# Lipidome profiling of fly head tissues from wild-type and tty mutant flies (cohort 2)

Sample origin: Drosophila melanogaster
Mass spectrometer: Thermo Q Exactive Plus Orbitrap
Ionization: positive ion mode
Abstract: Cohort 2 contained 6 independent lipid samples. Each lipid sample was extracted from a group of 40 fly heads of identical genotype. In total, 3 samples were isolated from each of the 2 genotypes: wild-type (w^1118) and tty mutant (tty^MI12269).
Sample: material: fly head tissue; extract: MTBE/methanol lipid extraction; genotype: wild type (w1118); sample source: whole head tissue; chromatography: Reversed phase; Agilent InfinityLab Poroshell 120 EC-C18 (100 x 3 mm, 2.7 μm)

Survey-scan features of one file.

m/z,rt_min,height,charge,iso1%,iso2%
442.326,12.20,1.4e6,1,26,6
758.496,12.22,1.5e6,1,47,-
329.242,12.23,4.0e6,1,22,2
599.503,12.23,2.0e6,-,-,-
465.318,12.23,1.1e6,-,-,-
807.496,12.26,2.3e6,-,-,-
460.363,12.26,1.6e6,1,28,-
784.511,12.30,1.3e7,1,47,-
806.493,12.30,5.0e6,-,-,-
828.475,12.30,1.3e6,-,-,-
399.346,12.30,1.1e6,1,25,-
512.467,12.36,2.9e6,1,31,6
441.297,12.36,2.5e6,1,30,-
852.558,12.36,2.5e6,-,-,-
857.514,12.36,2.0e6,1,48,-
420.318,12.36,1.3e6,-,-,-
419.315,12.39,4.0e6,-,-,-
853.562,12.39,1.2e6,-,-,-
506.420,12.40,2.7e6,-,-,-
631.480,12.40,2.5e6,1,35,8
761.515,12.46,1.3e6,-,-,-
878.574,12.47,3.9e6,-,-,-
884.533,12.47,1.4e6,-,-,-
575.503,12.47,1.7e6,1,42,9
883.529,12.49,2.8e6,-,-,-
879.577,12.49,2.0e6,1,28,-
764.543,12.49,1.8e6,1,47,11
861.548,12.49,1.4e6,1,51,15
760.511,12.50,2.9e6,-,-,-
710.517,12.53,2.0e6,1,45,9
601.518,12.56,2.1e6,-,-,-
448.326,12.59,2.5e6,-,-,-
522.597,12.59,2.0e6,1,38,8
678.506,12.59,1.4e6,-,-,-
728.522,12.61,1.4e6,1,45,-
633.496,12.62,9.2e6,1,41,8
655.477,12.62,2.9e6,1,40,9
475.418,12.63,2.6e6,-,-,-
479.370,12.66,1.8e7,1,30,5
786.527,12.66,1.1e7,1,47,-
474.415,12.66,8.8e6,-,-,-
808.509,12.66,4.0e6,1,46,-
495.344,12.66,1.9e6,-,-,-
439.378,12.66,4.4e6,1,32,5
736.490,12.70,6.3e6,1,45,12
758.472,12.70,1.9e6,1,49,11
395.349,12.72,8.6e6,1,25,3
705.525,12.72,5.8e6,-,-,-
373.367,12.72,2.3e6,1,25,-
704.521,12.76,1.4e7,-,-,-
801.551,12.76,5.2e6,1,57,15
726.503,12.76,4.1e6,1,43,8
754.537,12.76,2.9e6,-,-,-
806.507,12.76,2.9e6,1,54,-
822.480,12.76,1.8e6,1,49,16
340.357,12.76,1.8e6,1,26,-
390.393,12.77,2.5e6,-,-,-
618.226,12.79,1.7e6,1,24,5
755.540,12.79,1.4e6,-,-,-
762.527,12.79,1.6e6,1,53,-
706.528,12.79,1.3e6,-,-,-
613.271,12.81,2.7e6,1,25,5
663.478,12.83,3.7e6,1,20,4
684.456,12.83,2.4e6,-,-,-
635.512,12.83,1.5e6,1,39,-
880.590,12.83,1.4e6,-,-,-
712.490,12.85,3.6e6,-,-,-
662.474,12.86,9.4e6,-,-,-
713.494,12.88,1.5e6,-,-,-
730.537,12.89,6.2e7,1,46,12
752.519,12.89,2.3e7,1,44,-
788.542,12.89,1.3e7,1,48,12
505.386,12.89,1.3e7,1,34,6
500.430,12.89,8.4e6,1,32,6
810.524,12.89,4.1e6,1,47,13
465.393,12.90,2.5e6,1,33,-
780.553,12.92,1.1e7,1,47,-
710.472,12.92,5.9e6,1,43,-
802.534,12.92,4.1e6,1,52,13
754.525,12.92,2.1e6,-,-,-
733.546,12.92,1.3e6,-,-,-
647.511,12.93,1.2e6,1,43,11
677.522,12.96,4.7e6,1,40,-
782.559,12.96,1.5e6,1,21,5
738.506,12.98,4.0e7,1,48,-
688.490,12.98,2.7e7,1,42,10
659.511,12.98,1.9e7,1,42,-
760.487,12.98,8.5e6,1,45,11
681.493,12.98,4.0e6,1,43,9
718.537,12.98,2.1e6,-,-,-
550.628,13.02,1.1e7,-,-,-
740.512,13.02,5.0e6,-,-,-
538.519,13.02,3.2e6,1,37,-
661.517,13.02,1.7e6,1,17,-
551.631,13.04,4.6e6,-,-,-
447.346,13.05,2.2e6,-,-,-
716.566,13.07,1.7e7,1,43,10
738.547,13.07,1.2e7,1,42,11
756.552,13.08,7.2e7,1,47,12
778.534,13.08,2.0e7,1,47,-
698.555,13.08,3.0e6,1,49,10
526.446,13.09,2.3e6,1,40,6
531.401,13.10,2.4e6,1,40,7
728.519,13.11,1.5e6,-,-,-
780.539,13.11,1.2e6,-,-,-
766.534,13.11,1.4e6,-,-,-
744.552,13.14,4.6e6,1,47,12
683.509,13.15,8.6e6,-,-,-
706.537,13.15,6.5e6,1,43,11
663.533,13.15,5.1e6,1,16,-
661.527,13.17,5.6e7,1,40,-
804.550,13.17,1.6e7,1,51,-
736.487,13.17,8.5e6,1,45,-
684.512,13.17,3.5e6,-,-,-
722.553,13.18,2.7e6,1,47,11
701.575,13.18,2.3e6,1,23,-
782.568,13.21,8.0e7,1,51,14
714.506,13.21,5.7e7,1,43,10
502.446,13.21,3.3e7,1,32,6
507.401,13.21,1.7e7,1,32,6
754.534,13.21,1.2e7,1,41,-
467.409,13.21,1.2e7,1,34,5
738.645,13.21,5.4e6,1,49,13
700.571,13.21,4.8e6,-,-,-
718.582,13.21,2.7e6,-,-,-
991.813,13.21,2.2e6,1,58,23
485.419,13.21,2.2e6,1,35,7
702.506,13.21,2.0e6,1,46,-
806.556,13.21,2.0e6,1,21,-
523.375,13.21,1.2e6,1,37,9
664.490,13.21,1.2e6,1,39,-
732.553,13.24,7.4e7,1,45,11
762.502,13.24,1.4e7,1,44,-
719.585,13.24,1.3e6,-,-,-
790.559,13.24,1.3e6,-,-,-
741.524,13.28,5.4e7,1,26,-
764.509,13.30,1.6e6,1,18,-
740.521,13.30,1.2e8,-,-,-
770.568,13.30,3.2e6,1,46,-
690.506,13.31,5.0e7,1,42,-
641.302,13.31,6.9e6,1,28,5
533.417,13.31,5.0e6,1,31,7
664.546,13.31,1.6e6,-,-,-
720.553,13.31,1.3e6,1,44,-
746.285,13.33,5.7e6,-,-,-
692.512,13.34,4.8e6,-,-,-
528.462,13.35,1.7e7,1,36,-
712.488,13.35,5.2e6,1,42,-
663.543,13.35,3.9e6,-,-,-
493.424,13.35,3.4e6,-,-,-
747.288,13.36,1.7e6,1,16,-
780.550,13.40,1.9e7,1,50,-
536.165,13.40,2.6e6,-,-,-
758.568,13.41,2.0e8,1,47,12
728.521,13.41,2.4e6,-,-,-
675.543,13.41,2.3e6,1,43,13
705.553,13.43,1.3e6,-,-,-
709.524,13.47,1.3e6,-,-,-
716.521,13.48,1.5e8,1,44,10
687.543,13.48,1.6e7,1,44,10
738.503,13.48,1.4e7,1,46,-
753.612,13.48,8.8e6,1,42,11
806.565,13.48,6.8e6,1,49,15
554.477,13.48,6.0e6,-,-,-
746.568,13.48,5.2e6,1,44,-
700.527,13.50,3.4e6,1,41,13
555.481,13.50,2.2e6,1,20,-
785.586,13.51,4.2e7,-,-,-
787.593,13.51,2.3e6,-,-,-
784.583,13.54,8.1e7,-,-,-
786.590,13.54,1.1e7,-,-,-
704.521,13.54,2.8e6,-,-,-
744.597,13.54,2.3e6,1,49,15
705.525,13.56,1.2e6,-,-,-
772.583,13.57,6.5e6,-,-,-
566.550,13.57,2.3e6,-,-,-
734.568,13.61,2.4e7,1,44,-
773.587,13.61,3.2e6,1,28,-
736.575,13.64,2.6e6,1,20,-
742.537,13.65,1.2e8,1,46,-
689.558,13.65,9.1e7,1,44,11
764.518,13.65,1.0e7,1,51,14
711.540,13.65,7.0e6,1,46,-
745.546,13.65,2.3e6,-,-,-
728.602,13.65,1.5e6,1,50,15
692.522,13.65,1.3e6,-,-,-
760.583,13.68,9.0e7,1,46,-
782.566,13.68,9.5e6,-,-,-
730.537,13.68,5.0e6,1,46,-
763.593,13.68,2.1e6,-,-,-
580.493,13.68,1.3e6,1,43,11
532.484,13.69,1.3e6,-,-,-
530.477,13.72,2.2e7,1,34,-
762.590,13.72,1.1e7,-,-,-
535.433,13.72,9.5e6,1,35,7
495.440,13.72,8.0e6,1,36,7
783.569,13.72,4.3e6,-,-,-
538.519,13.72,3.6e6,1,37,8
544.456,13.72,2.2e6,1,45,7
513.451,13.72,1.3e6,-,-,-
611.183,13.72,1.2e6,-,-,-
718.537,13.75,9.1e7,1,46,11
740.520,13.75,9.6e6,1,44,-
560.500,13.75,1.2e6,-,-,-
610.183,13.75,2.8e6,-,-,-
703.546,13.75,2.2e6,1,28,-
692.578,13.75,2.1e6,-,-,-
748.584,13.75,1.7e6,1,49,-
774.316,13.77,5.8e7,1,34,6
791.342,13.77,1.1e7,1,35,6
556.493,13.78,4.3e7,1,37,7
561.448,13.78,1.8e7,1,35,7
669.333,13.78,1.7e7,1,31,4
796.297,13.78,1.4e7,1,34,6
521.456,13.78,7.0e6,1,36,-
702.542,13.78,5.0e6,-,-,-
691.575,13.78,4.5e6,-,-,-
674.289,13.78,3.4e6,1,31,-
721.546,13.78,1.9e6,-,-,-
539.466,13.78,1.5e6,1,37,-
606.508,13.78,1.4e6,-,-,-
808.581,13.81,6.2e6,1,51,-
577.422,13.81,1.2e6,1,32,-
547.399,13.84,1.4e6,1,39,-
786.599,13.85,6.7e7,1,50,14
767.538,13.85,4.7e6,-,-,-
747.561,13.85,3.2e6,-,-,-
311.258,13.85,1.9e6,-,-,-
775.603,13.85,1.3e6,1,31,-
744.552,13.88,1.3e8,1,47,-
582.508,13.88,3.1e7,-,-,-
766.534,13.88,1.0e7,-,-,-
632.524,13.88,5.4e6,-,-,-
774.599,13.88,2.8e6,-,-,-
715.574,13.88,2.4e6,-,-,-
703.574,13.88,2.0e6,1,43,-
637.479,13.88,1.5e6,-,-,-
768.540,13.88,1.3e6,-,-,-
584.515,13.89,2.4e6,-,-,-
583.512,13.92,1.2e7,-,-,-
587.464,13.92,7.7e6,1,40,-
547.472,13.92,2.5e6,-,-,-
633.527,13.92,2.4e6,1,21,-
728.558,13.95,1.2e8,1,45,-
750.539,13.95,1.0e7,1,45,-
731.567,13.95,2.4e6,-,-,-
570.509,13.95,2.2e6,-,-,-
733.556,13.95,1.4e6,-,-,-
896.291,13.95,1.2e6,-,-,-
891.336,13.96,1.2e6,-,-,-
874.309,13.97,5.9e6,1,38,8
684.202,13.98,1.9e6,1,53,-
717.590,14.01,2.3e7,-,-,-
608.524,14.01,1.8e7,1,41,9
704.558,14.01,1.0e7,-,-,-
613.479,14.01,6.1e6,1,41,10
546.524,14.01,1.6e6,-,-,-
739.571,14.02,2.2e6,1,43,-
770.568,14.02,1.6e6,1,49,13
705.561,14.04,4.3e6,1,26,6
718.593,14.05,1.0e7,1,24,-
750.557,14.05,5.3e6,1,52,-
764.573,14.05,4.5e6,1,53,-
664.456,14.05,4.0e6,1,23,5
680.479,14.05,2.4e6,1,46,11
663.453,14.08,8.8e6,-,-,-
789.618,14.08,6.7e6,1,30,-
762.600,14.08,5.4e6,1,53,12
558.509,14.08,4.7e6,1,35,-
773.623,14.08,1.7e6,-,-,-
720.555,14.08,1.5e6,-,-,-
548.539,14.08,1.3e6,1,43,10
523.472,14.09,1.8e6,-,-,-
572.488,14.11,1.4e6,-,-,-
788.615,14.12,1.3e7,-,-,-
566.550,14.12,6.3e6,1,45,-
817.678,14.12,1.2e6,1,58,-
772.620,14.13,3.6e6,-,-,-
730.573,14.13,1.7e8,-,-,-
634.540,14.13,2.7e7,1,47,10
733.582,14.13,3.6e6,1,13,2
831.694,14.13,1.2e6,1,49,14
746.568,14.14,1.9e7,1,47,13
810.597,14.14,1.4e6,-,-,-
731.576,14.18,7.6e7,-,-,-
752.555,14.18,1.5e7,1,46,12
639.495,14.18,9.7e6,1,43,13
586.531,14.19,4.4e6,-,-,-
599.507,14.19,1.4e6,1,22,-
313.273,14.20,1.4e6,-,-,-
584.524,14.21,5.4e7,1,40,-
590.483,14.21,5.8e6,1,23,-
567.498,14.21,1.5e6,-,-,-
605.454,14.21,1.3e6,-,-,-
697.365,14.22,3.3e7,1,34,5
549.487,14.22,6.7e6,1,40,9
758.220,14.22,1.7e6,1,63,39
311.258,14.22,1.5e6,1,19,-
598.503,14.23,2.8e6,-,-,-
702.320,14.24,4.2e6,1,32,5
772.584,14.24,3.6e6,1,50,11
768.550,14.24,1.8e6,-,-,-
1155.970,14.24,1.7e6,1,94,42
589.479,14.25,1.6e7,-,-,-
1181.986,14.25,1.5e6,1,87,38
339.289,14.25,1.2e6,-,-,-
624.519,14.27,2.9e6,-,-,-
575.503,14.27,2.2e6,-,-,-
610.540,14.28,3.3e7,1,43,8
638.571,14.28,1.1e6,1,53,10
756.589,14.31,1.0e7,1,52,-
616.498,14.31,6.0e6,1,23,-
625.522,14.31,1.2e6,-,-,-
598.540,14.32,2.5e6,1,41,10
778.571,14.32,1.6e6,1,51,12
615.495,14.33,1.4e7,-,-,-
605.584,14.33,2.6e6,-,-,-
631.469,14.33,1.2e6,1,39,-
732.588,14.38,2.0e7,1,42,12
636.555,14.38,1.9e7,1,45,9
641.510,14.39,1.1e7,1,44,10
754.571,14.39,3.0e6,1,48,-
832.239,14.43,1.3e6,1,66,-
758.604,14.45,1.8e7,-,-,-
586.540,14.45,2.4e6,1,39,8
594.581,14.45,2.3e6,1,39,-
774.600,14.45,1.9e6,1,49,-
591.495,14.45,1.2e6,1,42,10
780.586,14.46,3.7e6,1,48,-
759.608,14.48,9.5e6,1,26,4
640.587,14.48,1.5e6,-,-,-
725.396,14.52,7.5e7,1,36,5
612.555,14.52,4.4e7,1,42,9
617.510,14.52,2.0e7,1,41,9
730.351,14.52,1.5e7,1,34,5
577.518,14.52,4.9e6,-,-,-
313.273,14.52,1.5e6,1,24,-
746.325,14.52,1.3e6,1,36,-
626.534,14.55,6.4e6,1,41,9
578.522,14.55,2.3e6,-,-,-
631.490,14.55,1.9e6,-,-,-
339.289,14.55,1.6e6,-,-,-
595.529,14.55,1.2e6,-,-,-
638.571,14.58,1.3e7,1,44,7
643.526,14.64,6.1e6,1,43,9
652.550,14.64,2.6e6,1,37,8
760.621,14.64,2.4e6,1,51,14
626.571,14.64,1.4e6,1,43,9
548.503,14.68,5.9e6,1,40,8
763.467,14.68,1.3e6,1,39,7
553.459,14.70,1.2e6,1,34,9
628.551,14.74,1.2e6,1,38,10
640.587,14.79,2.4e6,1,46,-
753.427,14.83,9.1e7,1,38,6
758.382,14.83,1.8e7,1,37,3
654.566,14.83,7.7e6,1,44,9
659.521,14.83,2.0e6,1,48,14
774.356,14.83,1.5e6,-,-,-
680.581,14.93,2.9e6,1,48,-
684.613,14.93,1.8e6,-,-,-
668.581,14.93,1.6e6,1,45,7
661.537,14.96,9.5e6,1,44,11
656.582,14.99,5.6e7,1,45,11
726.660,14.99,5.6e6,1,47,13
740.675,14.99,4.1e6,1,48,14
710.629,15.02,1.3e6,-,-,-
781.458,15.06,6.8e7,1,39,-
682.597,15.06,5.3e7,1,45,10
786.413,15.06,8.6e6,-,-,-
687.552,15.06,8.0e6,1,45,15
752.675,15.06,4.2e6,1,52,14
766.691,15.06,3.2e6,1,51,-
808.701,15.06,1.9e6,-,-,-
694.597,15.06,1.3e6,1,50,-
783.463,15.09,4.5e6,1,9,5
670.597,15.09,5.1e6,1,43,10
787.416,15.09,3.4e6,-,-,-
713.568,15.12,3.6e6,1,48,12
834.717,15.12,1.4e6,1,60,-
708.612,15.13,2.2e7,1,51,10
778.691,15.13,1.7e6,1,50,-
792.706,15.13,1.2e6,-,-,-
647.458,15.14,1.5e6,-,-,-
697.615,15.16,3.2e6,1,23,-
712.644,15.17,3.5e6,1,58,16
684.613,15.20,2.4e8,1,46,12
754.690,15.20,2.6e7,1,53,15
689.567,15.20,1.5e7,1,44,11
696.612,15.20,6.7e6,-,-,-
734.628,15.20,4.6e6,1,47,9
439.378,15.20,2.4e6,-,-,-
744.591,15.20,1.6e6,1,50,16
705.542,15.20,1.2e6,-,-,-
768.706,15.23,2.2e7,1,53,15
722.628,15.23,3.7e6,-,-,-
738.660,15.23,1.3e6,-,-,-
710.628,15.30,1.6e8,1,48,-
809.489,15.30,2.6e7,1,44,8
780.706,15.30,1.4e7,1,54,13
794.722,15.30,1.2e7,1,58,-
